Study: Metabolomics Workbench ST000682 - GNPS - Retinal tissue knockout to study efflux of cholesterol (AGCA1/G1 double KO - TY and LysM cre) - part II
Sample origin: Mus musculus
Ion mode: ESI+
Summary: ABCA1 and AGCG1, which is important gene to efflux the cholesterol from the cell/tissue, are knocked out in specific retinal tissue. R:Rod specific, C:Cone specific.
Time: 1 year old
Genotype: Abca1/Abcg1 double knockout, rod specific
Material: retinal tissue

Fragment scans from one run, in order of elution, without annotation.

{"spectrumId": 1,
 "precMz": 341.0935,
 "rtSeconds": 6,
 "peaks": [[59.0628,5],[91.0565,2],[127.0852,5],[128.9562,3],[133.0851,2],[149.9697,3],[152.0657,10],[163.0747,40],[165.0721,11],[167.0844,5],[168.0495,4],[172.0026,2],[172.9949,2],[193.1125,4],[196.1632,2],[197.1221,3],[212.9437,3],[214.1554,12],[228.0948,7],[230.8832,3],[232.9639,8],[239.0567,3],[239.1402,51],[247.0515,5],[247.0653,5],[250.2421,3],[250.9643,2],[256.1120,2],[256.1640,21],[256.1783,4],[256.1929,7],[256.2625,43],[265.0690,8],[296.9557,2],[298.9412,2],[341.0930,100]]}

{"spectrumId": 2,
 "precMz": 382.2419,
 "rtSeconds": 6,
 "peaks": [[59.0494,7],[87.0453,7],[101.0613,5],[103.1327,4],[115.0736,10],[152.0575,3],[163.0735,10],[167.0902,7],[173.1224,4],[181.0855,4],[203.1270,4],[214.1623,3],[227.0784,4],[228.1015,6],[231.1575,9],[232.9639,5],[233.0339,3],[239.1376,12],[247.0439,4],[250.9723,3],[250.9856,6],[251.0484,7],[256.1540,6],[256.1688,8],[256.2615,19],[265.0629,4],[272.9408,5],[289.1971,4],[298.9413,4],[341.0933,100],[341.1597,21],[341.2800,8],[347.2488,8],[365.2020,5],[365.2560,4],[382.2440,33]]}

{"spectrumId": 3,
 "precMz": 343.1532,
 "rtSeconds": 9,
 "peaks": [[59.0619,19],[127.0883,5],[140.0685,7],[154.0684,6],[163.0756,71],[164.0663,4],[169.8977,8],[170.9304,7],[175.1347,9],[180.1095,10],[188.9358,4],[190.9505,5],[193.1580,6],[195.0999,4],[196.1071,9],[196.1466,12],[196.9171,9],[203.1008,3],[203.1265,9],[208.9669,7],[221.1391,21],[221.1580,9],[230.9397,4],[238.1163,11],[238.1484,43],[238.1824,10],[255.1572,4],[256.1609,10],[271.1590,5],[277.0068,12],[296.9812,4],[301.1339,7],[301.1502,21],[302.1433,100],[325.2191,8],[326.2975,4]]}

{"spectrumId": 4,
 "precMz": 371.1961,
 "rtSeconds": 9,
 "peaks": [[59.0624,100],[111.0424,1],[123.0764,2],[128.9500,2],[129.0550,3],[136.9567,1],[147.0684,5],[163.0757,17],[170.9251,3],[184.9641,2],[196.1425,2],[197.1250,1],[208.9656,3],[221.1398,6],[238.1492,8],[243.1098,2],[256.1600,4],[259.1823,1],[268.9746,3],[278.0038,1],[278.9768,2],[296.9739,2],[300.9346,1],[301.1436,8],[302.1422,40],[302.1699,2],[325.2156,2],[343.1217,4],[343.1739,49],[343.2140,9],[343.2382,2],[343.2589,2],[343.2828,4],[354.2535,3],[355.2280,1],[371.1995,45]]}

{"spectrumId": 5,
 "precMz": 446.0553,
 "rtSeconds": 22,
 "peaks": [[112.8971,4],[114.8924,2],[132.0773,100],[140.9899,1],[169.9881,1],[177.0434,3],[179.0398,3],[185.9582,17],[187.9564,3],[192.0114,2],[200.0669,2],[201.9321,3],[207.9912,3],[235.1123,1],[244.7846,2],[244.7996,1],[246.9174,2],[260.7525,1],[276.1209,2],[283.0516,1],[286.7673,2],[301.8777,16],[303.8767,16],[338.0527,4],[340.0486,4],[347.9578,2],[392.6557,5],[392.7800,1],[405.3195,2],[429.1986,1]]}

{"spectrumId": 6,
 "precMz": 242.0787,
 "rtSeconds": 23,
 "peaks": [[112.8945,7],[114.8930,11],[120.9263,3],[121.9286,3],[136.9400,4],[177.8179,3],[183.0051,3],[188.8265,6],[202.9701,100],[203.0103,3],[203.0696,11]]}

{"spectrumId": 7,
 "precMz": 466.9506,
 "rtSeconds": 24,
 "peaks": [[112.8949,37],[114.8928,34],[136.9386,34],[138.9380,29],[202.9695,27],[210.8730,10],[212.8698,8],[218.9429,37],[220.9417,13],[234.9162,7],[236.9138,9],[268.8310,41],[269.0025,5],[270.8280,27],[284.8073,11],[284.9715,57],[286.8044,14],[286.9719,5],[292.8752,87],[294.8737,37],[300.9460,100],[302.9447,22],[308.8491,20],[310.8489,12],[316.9192,6],[334.8898,4],[366.8086,11],[366.9735,14],[368.8053,11],[368.9048,7],[382.9366,4],[382.9554,7],[384.9489,4],[464.7895,28],[464.9521,54],[466.9543,11]]}

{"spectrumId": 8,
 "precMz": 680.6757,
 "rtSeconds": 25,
 "peaks": [[136.9393,29],[138.9370,12],[202.9694,10],[218.9422,41],[234.9161,98],[236.9156,36],[268.8319,34],[276.8987,12],[284.9680,22],[292.8753,75],[294.8715,21],[300.9454,41],[310.8468,15],[316.9197,100],[318.9173,18],[332.8959,56],[334.8947,53],[398.9270,25],[414.8953,24],[432.8476,17],[432.8752,9],[448.8126,22],[464.9512,36],[472.8520,10],[480.9339,11],[482.9266,12],[496.9028,81],[530.8345,66],[546.9670,10],[580.7451,12],[580.8989,19],[582.7254,19],[594.8810,93],[628.8125,75],[628.9550,24],[629.3103,50]]}

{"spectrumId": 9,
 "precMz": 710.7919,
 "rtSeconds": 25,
 "peaks": [[136.9395,29],[218.9423,48],[234.9180,92],[236.9178,43],[268.8306,28],[276.8989,18],[292.8749,86],[294.8725,34],[300.9459,35],[308.8504,27],[316.9212,95],[318.9227,45],[332.8931,78],[334.8924,63],[398.9183,16],[414.9003,33],[416.8911,22],[432.8665,25],[448.8149,37],[464.9559,27],[496.9062,95],[512.8768,37],[514.8691,51],[530.8306,100],[530.9791,16],[546.9576,21],[580.7356,16],[580.9100,23],[582.7337,32],[582.9177,21],[594.8859,86],[610.8580,30],[612.8472,86],[628.8165,63],[628.9592,24],[629.3040,34]]}

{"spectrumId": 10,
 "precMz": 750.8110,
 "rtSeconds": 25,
 "peaks": [[136.9408,20],[218.9443,26],[234.9161,48],[236.9151,22],[268.8316,13],[284.9710,11],[292.8743,100],[294.8770,11],[300.9460,19],[308.8512,13],[316.9195,56],[318.9200,23],[332.8956,35],[334.8920,35],[398.9204,14],[414.8952,19],[416.8993,14],[456.8828,17],[464.9548,12],[472.8579,34],[496.8969,36],[512.8744,12],[514.8768,35],[530.8299,32],[546.7972,12],[546.9572,16],[554.8567,21],[570.8353,42],[594.8751,27],[612.8483,40],[628.8079,30],[629.3046,11],[652.8377,30],[710.8191,36],[710.9636,12],[750.8205,83]]}

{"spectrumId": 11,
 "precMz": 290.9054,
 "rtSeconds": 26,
 "peaks": [[96.9272,13],[116.8909,3],[138.9422,1],[166.9510,4],[206.9458,1],[209.0501,4],[209.1098,1],[211.1106,2],[249.1816,2],[267.0197,2],[267.0356,3],[267.0567,6],[267.0718,4],[267.1010,100],[267.1587,4],[268.2423,3],[290.9021,41]]}

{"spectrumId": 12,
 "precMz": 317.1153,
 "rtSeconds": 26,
 "peaks": [[136.9403,100],[202.9691,2],[218.9437,66],[234.9166,20],[267.0992,2],[290.9053,1],[291.0987,1],[295.0126,12],[295.0965,2],[295.1282,2],[300.9447,10],[301.1387,14],[317.1158,78]]}

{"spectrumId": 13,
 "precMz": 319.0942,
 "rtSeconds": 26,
 "peaks": [[94.9310,1],[136.9401,12],[138.9378,20],[218.2585,1],[218.9425,22],[220.8980,1],[220.9404,8],[234.9180,7],[236.9159,4],[274.9128,1],[295.0140,2],[295.0953,1],[300.9486,1],[301.1076,1],[301.1415,2],[316.9204,8],[317.1150,36],[317.1798,1],[319.0953,100]]}

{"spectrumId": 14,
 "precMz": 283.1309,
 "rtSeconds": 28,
 "peaks": [[114.9662,1],[119.0488,3],[133.0663,2],[135.0798,4],[136.0887,1],[137.0840,1],[157.0517,7],[167.1041,1],[203.0941,2],[213.1329,2],[276.2156,1],[276.9128,3],[277.0263,1],[277.0482,2],[277.0834,100],[277.1416,5],[277.1827,5],[283.1297,32]]}

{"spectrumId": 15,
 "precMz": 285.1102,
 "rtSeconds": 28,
 "peaks": [[112.8950,3],[120.9643,12],[123.0782,3],[133.0979,2],[136.9442,2],[137.0532,1],[139.0810,2],[151.0747,2],[157.0547,4],[165.0962,1],[171.0212,2],[172.1384,1],[189.1240,1],[191.1480,1],[194.0401,4],[202.9712,21],[203.0898,2],[213.1375,2],[241.1617,1],[248.1366,2],[260.1597,1],[265.1111,1],[265.1674,3],[267.1580,1],[276.2056,2],[277.0837,100],[277.1178,7],[277.1453,6],[277.1798,5],[283.0357,5],[283.0953,25],[283.1305,60],[283.1726,6],[283.1949,2],[283.2163,4],[285.1114,39]]}

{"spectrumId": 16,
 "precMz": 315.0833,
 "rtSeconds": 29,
 "peaks": [[59.0629,21],[133.0634,7],[136.9438,4],[138.9396,2],[149.0202,7],[149.0300,5],[150.0245,8],[165.0895,3],[195.1012,3],[201.1354,3],[202.9715,9],[209.0913,3],[233.0291,4],[233.1165,2],[277.0830,61],[279.2280,4],[280.1606,6],[283.0911,19],[283.1357,23],[283.1622,5],[283.1817,3],[284.9709,7],[285.0305,4],[285.1075,33],[285.1328,3],[285.1476,6],[285.2109,3],[297.0088,8],[297.0305,2],[297.0713,6],[297.1134,59],[297.1472,33],[297.2094,7],[297.2242,3],[297.2401,5],[315.0854,100]]}

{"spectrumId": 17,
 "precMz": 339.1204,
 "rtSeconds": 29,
 "peaks": [[59.0634,5],[129.0554,4],[135.0807,3],[136.9413,5],[147.0650,4],[149.0223,4],[150.0270,4],[150.9757,4],[202.9682,7],[205.1052,3],[209.0514,5],[209.0607,3],[219.2029,3],[233.0081,3],[257.0837,3],[257.1042,7],[277.0846,43],[278.9614,5],[283.0918,15],[283.1341,21],[284.9730,8],[285.1089,16],[285.1324,9],[285.1533,5],[285.2016,3],[296.9378,4],[297.0166,3],[297.0646,5],[297.1060,17],[297.1256,18],[297.1521,30],[297.2224,4],[315.0848,100],[315.1737,22],[315.1975,4],[339.1230,54]]}

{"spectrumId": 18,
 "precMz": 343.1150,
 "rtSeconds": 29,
 "peaks": [[136.9415,8],[139.0179,6],[150.0255,4],[153.0306,5],[176.8667,5],[212.0457,8],[213.0577,10],[241.0791,4],[245.1151,6],[257.0721,6],[261.1085,20],[277.0814,36],[278.9590,7],[283.0983,16],[283.1325,16],[283.1937,6],[284.9695,4],[285.1128,21],[285.1388,4],[296.9215,6],[297.1077,37],[297.1373,15],[297.1589,15],[297.1973,8],[297.2115,5],[301.1267,5],[302.1472,8],[315.0876,100],[315.1691,34],[315.2153,6],[339.0839,4],[339.1194,91],[339.1520,83],[339.1974,9],[339.2159,9],[343.1158,98]]}

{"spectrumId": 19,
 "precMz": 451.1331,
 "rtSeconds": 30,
 "peaks": [[327.1505,4],[341.1668,3],[400.1806,1],[425.1361,23],[427.8490,1],[429.1419,2],[429.2183,100],[451.1326,12]]}

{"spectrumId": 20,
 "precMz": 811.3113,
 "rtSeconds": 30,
 "peaks": [[425.1359,100],[453.1680,26],[469.1636,7],[811.3085,11]]}

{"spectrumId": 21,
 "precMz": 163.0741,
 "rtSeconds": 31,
 "peaks": [[50.0175,9],[51.0251,7],[51.0318,2],[53.0421,37],[53.0527,9],[55.0225,12],[77.0403,8],[105.0342,100],[115.0537,23],[128.0569,8],[145.0618,8],[163.0735,81]]}

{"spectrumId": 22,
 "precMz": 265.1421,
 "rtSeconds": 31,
 "peaks": [[55.0554,1],[107.0830,1],[113.0653,1],[119.0447,1],[119.0860,1],[131.0711,3],[133.0650,12],[134.1032,2],[135.0816,17],[149.0215,4],[149.1333,2],[151.0759,4],[151.1095,2],[163.0730,5],[166.1297,3],[194.1289,1],[195.1030,1],[209.1160,1],[209.1559,5],[212.1470,1],[227.1344,1],[227.1690,2],[235.1622,4],[244.1940,3],[247.1292,1],[248.0748,2],[248.0837,4],[253.1066,2],[253.1363,9],[253.1619,4],[253.1838,5],[253.2223,1],[261.0639,2],[261.1093,100],[261.1455,3],[261.1601,1]]}

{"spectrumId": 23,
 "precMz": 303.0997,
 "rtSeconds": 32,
 "peaks": [[59.0674,1],[122.9229,3],[133.0667,1],[133.1071,2],[135.0802,16],[136.9417,2],[138.9374,5],[147.0640,5],[149.0229,100],[150.0256,12],[151.0288,15],[167.0384,1],[191.0641,1],[205.0862,12],[207.0909,3],[207.1044,1],[209.0743,1],[209.0889,1],[219.0596,5],[220.9438,2],[221.1671,1],[261.1108,5],[263.1987,2],[279.1005,6],[279.1635,9],[279.1861,4],[281.0809,2],[281.1416,38],[281.2012,3],[281.2414,2]]}

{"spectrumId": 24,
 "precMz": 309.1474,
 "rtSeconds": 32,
 "peaks": [[59.0643,6],[135.0803,17],[138.9381,5],[145.1052,4],[147.0639,4],[149.0230,100],[150.0298,14],[151.0283,24],[180.0522,4],[180.1431,4],[191.0657,7],[205.0828,29],[207.0862,16],[219.0476,6],[219.0643,4],[246.1371,4],[261.1027,7],[263.1472,3],[263.2045,3],[279.0668,4],[279.0829,12],[279.1590,34],[279.2000,5],[281.0686,8],[281.1158,34],[281.1456,65],[281.1721,18],[281.2083,4],[281.2876,4],[303.0656,12],[303.1108,90],[303.1450,28],[303.1620,9],[303.1825,7],[303.2044,4],[309.1513,32]]}

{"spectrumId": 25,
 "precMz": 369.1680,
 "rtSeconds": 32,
 "peaks": [[135.0829,15],[135.1194,9],[136.9417,8],[149.0238,37],[151.0318,8],[161.1390,10],[205.0858,32],[209.1137,22],[209.1249,16],[219.1712,8],[237.1129,50],[261.1020,12],[264.1315,9],[269.1210,9],[275.2001,14],[279.1567,47],[279.1835,9],[281.1177,44],[281.1430,50],[281.1711,39],[287.1685,12],[293.2153,12],[294.2053,9],[303.1034,49],[303.1316,60],[309.1133,26],[309.1494,100],[309.1876,33],[309.2245,12],[311.1013,25],[311.1280,89],[311.1539,74],[311.1833,63],[311.2205,19],[311.8136,10],[369.1655,97]]}

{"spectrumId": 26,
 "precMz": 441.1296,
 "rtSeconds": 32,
 "peaks": [[119.0849,43],[149.0226,16],[205.0843,11],[229.1298,11],[237.1096,35],[265.1739,11],[279.1442,16],[279.1605,23],[281.1107,22],[281.1378,54],[281.1751,16],[283.1217,44],[303.1039,30],[303.1291,55],[303.1578,21],[309.1221,28],[309.1423,59],[309.1733,12],[309.2029,12],[311.0888,12],[311.1291,83],[311.1566,54],[311.1810,36],[311.1980,12],[311.2274,26],[369.1336,61],[369.1615,87],[369.2014,38],[369.2262,15],[369.2578,30],[369.2936,13],[385.1663,20],[403.1539,31],[403.1766,41],[403.2048,100],[403.2384,13]]}

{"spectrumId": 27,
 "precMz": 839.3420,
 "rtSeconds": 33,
 "peaks": [[425.1359,29],[453.1667,100],[839.3397,17]]}

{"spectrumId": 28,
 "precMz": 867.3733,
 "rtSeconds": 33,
 "peaks": [[425.1364,2],[451.7298,7],[453.1668,100],[454.0566,14],[454.0753,7],[454.2499,5],[454.3966,18],[454.4253,1],[454.7206,29],[454.8822,17],[455.0620,18],[455.2093,1],[839.3455,2],[867.3710,32]]}

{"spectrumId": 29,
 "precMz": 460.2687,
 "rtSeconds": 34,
 "peaks": [[119.0856,11],[135.0804,3],[281.1403,1],[303.1218,1],[415.2112,6],[437.1935,100],[443.2137,1],[460.2672,20]]}

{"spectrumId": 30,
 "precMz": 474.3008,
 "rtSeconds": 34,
 "peaks": [[59.0632,100],[60.0658,13],[60.0827,7],[88.1133,6],[119.0860,28],[135.0802,7],[281.1393,4],[415.2115,36],[437.1914,65],[460.2694,16],[472.7731,6]]}

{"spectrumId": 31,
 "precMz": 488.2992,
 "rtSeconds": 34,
 "peaks": [[74.0984,11],[119.0847,2],[135.0809,2],[415.2114,13],[437.1953,9],[460.2660,1],[473.2656,71],[474.2738,100],[488.3012,20]]}

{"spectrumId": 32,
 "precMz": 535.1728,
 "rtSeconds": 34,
 "peaks": [[415.2120,4],[437.1975,7],[453.1665,100],[473.2646,33],[474.2712,41],[488.3016,13],[535.1691,9]]}

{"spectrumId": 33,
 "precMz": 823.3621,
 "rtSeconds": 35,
 "peaks": [[409.1609,15],[409.2326,1],[437.1925,51],[453.1683,100],[473.2634,5],[474.2724,7],[488.2978,3],[535.1691,2],[551.1429,5],[551.3203,5],[823.3661,15]]}

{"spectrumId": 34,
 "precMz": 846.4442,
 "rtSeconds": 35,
 "peaks": [[119.0856,14],[135.0803,6],[147.0647,1],[281.1380,16],[295.1172,5],[397.2009,5],[413.8947,3],[415.2105,100],[430.8658,2],[432.2374,57],[437.1942,2],[453.1687,1],[846.4421,40]]}

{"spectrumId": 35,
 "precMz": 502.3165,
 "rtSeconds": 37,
 "peaks": [[88.1134,45],[415.2160,1],[438.1992,45],[500.7198,1],[502.3181,100]]}

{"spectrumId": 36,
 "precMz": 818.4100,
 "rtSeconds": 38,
 "peaks": [[119.0862,11],[135.0812,3],[267.1235,1],[281.1400,5],[295.1178,1],[387.1859,25],[397.2010,1],[404.2099,15],[415.2130,100],[432.2404,65],[438.1996,2],[502.3169,33],[516.3325,34],[818.4166,31]]}

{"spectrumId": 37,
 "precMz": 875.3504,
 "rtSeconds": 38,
 "peaks": [[119.0863,3],[135.0807,1],[267.1260,1],[281.1398,5],[295.1187,2],[331.1318,2],[387.1862,23],[404.2096,9],[415.2124,100],[416.2164,2],[432.2383,51],[433.2426,1],[444.2136,2],[453.1712,2],[461.2402,2],[502.3215,10],[516.3380,9],[741.2753,1],[818.4221,30]]}

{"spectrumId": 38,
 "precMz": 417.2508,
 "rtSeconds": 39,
 "peaks": [[91.0556,1],[107.0856,1],[117.0705,2],[118.0720,1],[119.0861,100],[120.0893,69],[121.0925,21],[129.0560,1],[133.0650,3],[134.0685,2],[135.0806,12],[136.0844,7],[137.0859,3],[149.0602,16],[282.1378,1],[283.1461,2],[297.1235,2],[315.1227,7],[332.1512,1],[353.0790,9]]}

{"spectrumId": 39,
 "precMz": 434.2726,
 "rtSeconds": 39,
 "peaks": [[69.0357,1],[107.0860,2],[108.0893,1],[119.0861,38],[120.0894,27],[121.0925,8],[129.0548,2],[133.0647,1],[135.0805,16],[136.0841,12],[137.0864,5],[147.0647,2],[148.0686,1],[281.1386,3],[282.1411,6],[283.1443,7],[296.1216,1],[297.1237,2],[399.2067,3],[415.8948,1],[416.2133,4],[417.2176,100]]}

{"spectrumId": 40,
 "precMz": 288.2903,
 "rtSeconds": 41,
 "peaks": [[57.0725,2],[58.0677,2],[81.0726,2],[95.0893,1],[120.1035,5],[121.1042,1],[127.0767,1],[127.1127,2],[133.0650,16],[133.0998,2],[135.0794,30],[135.1168,2],[147.0650,5],[147.1142,3],[149.0231,5],[149.0593,3],[150.0280,6],[151.0278,7],[175.1457,2],[207.0922,2],[207.2088,4],[214.2532,2],[217.1973,5],[221.1573,2],[225.2242,3],[235.2043,5],[253.1802,2],[253.2193,7],[257.1696,2],[271.1420,4],[271.1922,3],[271.2264,37],[281.1380,34],[281.1984,1],[281.2603,5],[288.2886,100]]}
